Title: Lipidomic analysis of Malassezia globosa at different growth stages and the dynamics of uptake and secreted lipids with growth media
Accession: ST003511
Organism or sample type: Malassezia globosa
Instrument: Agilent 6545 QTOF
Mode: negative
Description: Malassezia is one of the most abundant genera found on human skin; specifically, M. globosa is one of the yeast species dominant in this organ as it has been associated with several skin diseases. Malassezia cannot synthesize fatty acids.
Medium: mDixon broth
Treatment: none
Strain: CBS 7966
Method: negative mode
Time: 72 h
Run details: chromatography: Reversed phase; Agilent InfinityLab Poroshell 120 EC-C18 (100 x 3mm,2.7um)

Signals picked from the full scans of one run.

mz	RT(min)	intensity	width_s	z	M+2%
967.004	4.94	1.9e4	50	-	-
1033.988	5.01	7.8e4	50	-	-
157.015	5.11	2.0e3	17	-	-
168.836	5.24	2.5e3	16	-	-
133.010	5.33	2.1e3	13	-	-
227.202	5.77	2.3e3	4	1	-
133.009	5.92	2.4e3	7	-	-
327.234	6.19	2.0e3	5	-	-
253.219	6.23	3.1e3	4	-	-
299.260	6.27	2.5e3	3	1	-
203.016	6.33	3.6e3	51	-	-
175.003	6.37	2.4e3	5	-	-
129.021	6.38	1.9e3	4	-	-
202.019	6.39	3.5e3	29	-	-
966.001	6.41	9.6e4	152	-	-
325.186	6.43	5.5e3	4	1	-
339.201	6.43	4.1e3	4	1	-
311.170	6.43	4.1e3	5	-	-
293.179	6.43	2.0e3	4	-	-
303.234	6.48	8.2e3	3	1	-
233.009	6.53	2.5e3	2	-	-
170.833	6.53	2.4e3	5	-	-
279.234	6.66	2.8e4	2	1	-
329.249	6.72	3.7e3	2	1	-
146.012	6.79	2.3e3	1	-	-
157.015	6.80	2.8e3	28	-	-
232.013	6.80	2.0e3	5	-	-
131.014	6.82	6.3e3	50	-	-
233.009	6.87	2.6e3	12	-	-
249.021	6.92	2.0e3	10	-	-
187.003	6.93	2.0e3	10	-	-
130.000	6.98	2.8e3	13	-	-
203.016	6.98	4.8e3	37	-	-
205.014	6.99	4.8e3	50	-	-
158.012	7.07	9.5e3	50	-	-
130.996	7.09	5.1e3	30	-	-
202.019	7.10	4.4e3	37	-	-
487.310	7.15	3.3e3	31	-	-
130.017	7.18	4.8e3	50	-	-
147.009	7.18	2.1e3	5	-	-
175.003	7.21	3.2e3	14	-	-
174.007	7.21	2.6e3	8	-	-
159.009	7.23	1.1e4	52	-	-
204.018	7.24	4.0e3	47	-	-
982.990	7.25	3.0e3	11	-	-
417.323	7.30	2.4e3	2	-	-
305.250	7.31	3.4e3	3	1	-
337.207	7.32	6.9e3	3	1	-
473.312	7.32	2.0e3	3	1	-
255.234	7.33	3.3e5	4	1	2
339.201	7.33	2.7e4	3	-	-
293.179	7.33	1.1e4	4	1	-
386.242	7.33	8.1e3	3	-	-
437.311	7.33	7.4e3	4	1	-
511.475	7.33	7.1e3	4	1	12
265.149	7.33	6.2e3	3	1	-
458.262	7.33	5.8e3	3	-	-
459.258	7.33	5.5e3	3	1	12
131.014	7.33	5.2e3	3	-	-
323.221	7.33	4.3e3	4	1	34
401.236	7.33	4.2e3	3	1	24
130.017	7.33	4.1e3	3	-	-
381.234	7.33	3.9e3	3	1	-
341.233	7.33	3.5e3	2	1	-
301.239	7.33	3.4e3	4	-	-
431.253	7.33	2.9e3	3	-	-
385.242	7.33	2.8e3	3	-	-
623.494	7.33	2.8e3	2	-	-
105.017	7.33	2.8e3	4	-	-
130.000	7.33	2.7e3	3	-	-
667.535	7.33	2.5e3	3	1	-
353.201	7.33	2.4e3	4	-	-
1198.930	7.33	2.4e3	3	-	-
321.212	7.33	2.2e3	3	-	-
425.260	7.33	2.2e3	3	-	-
456.264	7.33	2.1e3	2	-	-
340.235	7.33	2.0e3	3	-	-
327.237	7.33	2.0e3	3	-	-
325.186	7.33	3.5e4	4	1	5
415.251	7.33	2.8e4	3	1	8
311.170	7.33	2.7e4	3	1	8
414.254	7.33	2.1e4	3	-	-
387.239	7.33	1.7e4	3	-	-
597.475	7.33	1.6e4	2	1	12
625.487	7.33	1.4e4	3	1	21
624.490	7.33	8.8e3	3	-	-
596.478	7.33	8.6e3	2	-	-
583.478	7.33	7.9e3	3	1	10
158.012	7.33	6.4e3	3	-	-
669.495	7.33	6.2e3	2	1	14
413.257	7.33	6.2e3	3	-	-
423.296	7.33	6.0e3	4	1	-
373.242	7.33	5.9e3	3	1	-
409.280	7.33	5.4e3	4	1	-
793.714	7.33	5.2e3	2	1	28
668.498	7.33	5.1e3	2	-	-
389.252	7.33	4.8e3	2	1	-
130.997	7.33	4.6e3	3	-	-
133.012	7.33	4.1e3	3	-	-
443.247	7.33	4.0e3	3	1	39
457.262	7.33	3.9e3	2	-	-
430.249	7.33	3.8e3	3	-	-
388.247	7.33	3.5e3	2	-	-
640.486	7.33	3.4e3	3	-	-
431.245	7.33	3.3e3	3	-	-
139.007	7.33	3.1e3	3	-	-
451.293	7.33	3.0e3	4	-	-
1199.928	7.33	3.0e3	2	1	31
429.248	7.33	2.8e3	3	-	-
361.239	7.33	2.8e3	2	-	-
451.326	7.33	2.7e3	4	-	-
132.015	7.33	2.5e3	3	-	-
115.920	7.33	2.5e3	4	-	-
355.160	7.33	2.4e3	4	-	-
431.262	7.33	2.2e3	3	-	-
117.000	7.33	2.2e3	2	-	-
430.266	7.33	2.1e3	3	-	-
147.009	7.33	2.1e3	3	-	-
443.301	7.33	2.1e3	3	1	-
275.170	7.33	2.1e3	3	-	-
191.016	7.33	2.0e3	3	-	-
159.008	7.34	8.1e3	3	-	-
641.483	7.34	6.8e3	2	1	10
297.154	7.34	5.8e3	3	1	-
395.264	7.34	3.2e3	4	1	-
442.250	7.34	2.8e3	3	-	-
204.018	7.34	2.7e3	3	-	-
400.238	7.34	2.7e3	3	-	-
428.250	7.34	2.3e3	3	-	-
837.721	7.34	2.0e3	3	1	-
369.246	7.34	2.0e3	3	-	-
582.481	7.34	1.9e3	3	-	-
340.205	7.34	5.8e3	3	-	-
421.228	7.34	4.6e3	4	-	-
309.175	7.34	3.1e3	4	1	-
343.248	7.34	2.4e3	3	-	-
693.475	7.34	2.0e3	3	-	-
303.201	7.34	1.9e3	3	-	-
457.299	7.35	2.2e3	4	1	-
745.613	7.35	3.1e3	5	1	20
256.267	7.35	2.2e3	2	-	-
239.060	7.36	2.7e3	3	1	-
313.079	7.36	2.2e3	3	-	-
223.029	7.38	2.5e3	4	-	-
134.865	7.41	2.7e3	8	-	-
202.019	7.43	3.8e3	8	-	-
486.313	7.43	2.1e3	8	-	-
174.007	7.44	2.0e3	7	-	-
203.015	7.45	4.1e3	4	-	-
132.868	7.45	2.9e3	8	-	-
159.008	7.45	1.0e4	8	-	-
205.014	7.45	4.5e3	8	-	-
157.015	7.45	2.6e3	8	-	-
131.014	7.46	5.8e3	8	-	-
130.017	7.46	4.4e3	8	-	-
175.003	7.46	2.3e3	7	-	-
203.016	7.48	3.4e3	8	-	-
204.018	7.48	3.1e3	7	-	-
158.012	7.48	9.4e3	8	-	-
130.996	7.48	5.1e3	7	-	-
982.991	7.48	2.1e3	7	-	-
187.003	7.48	2.0e3	7	-	-
130.000	7.49	2.9e3	7	-	-
487.310	7.49	4.0e3	7	1	-
239.060	7.53	3.5e3	4	1	-
165.041	7.53	3.6e3	4	-	-
437.312	7.54	3.2e3	3	1	-
281.250	7.54	2.6e5	3	1	2
563.506	7.54	5.3e3	3	1	-
441.267	7.54	4.8e3	4	1	22
745.613	7.54	3.1e3	3	1	24
423.295	7.54	2.1e3	3	-	-
1033.988	7.55	9.7e4	151	-	-
325.185	7.55	8.5e3	3	1	-
311.170	7.55	7.4e3	2	1	6
339.201	7.55	6.3e3	3	1	11
313.079	7.55	5.7e3	4	1	-
293.178	7.55	3.8e3	3	1	-
440.270	7.55	3.7e3	4	-	-
282.270	7.55	3.6e3	4	-	-
282.285	7.55	2.1e3	3	-	-
265.149	7.55	2.0e3	2	-	-
451.327	7.55	5.0e3	3	-	-
223.029	7.55	2.8e3	4	-	-
417.323	7.56	2.9e3	5	-	-
485.275	7.57	2.0e3	6	-	-
130.000	7.65	3.0e3	26	-	-
281.250	7.70	5.4e3	4	1	-
158.012	7.73	1.0e4	65	-	-
131.014	7.77	7.3e3	65	-	-
488.313	7.87	1.9e3	30	-	-
746.616	7.89	3.2e3	24	1	-
157.015	7.90	3.2e3	30	-	-
249.022	7.90	2.0e3	6	-	-
205.014	7.91	4.7e3	65	-	-
745.612	7.93	6.3e3	24	-	-
170.833	7.94	2.3e3	7	-	-
201.023	7.95	2.1e3	12	-	-
269.250	7.99	3.5e3	4	1	-
136.863	8.01	2.1e3	1	-	-
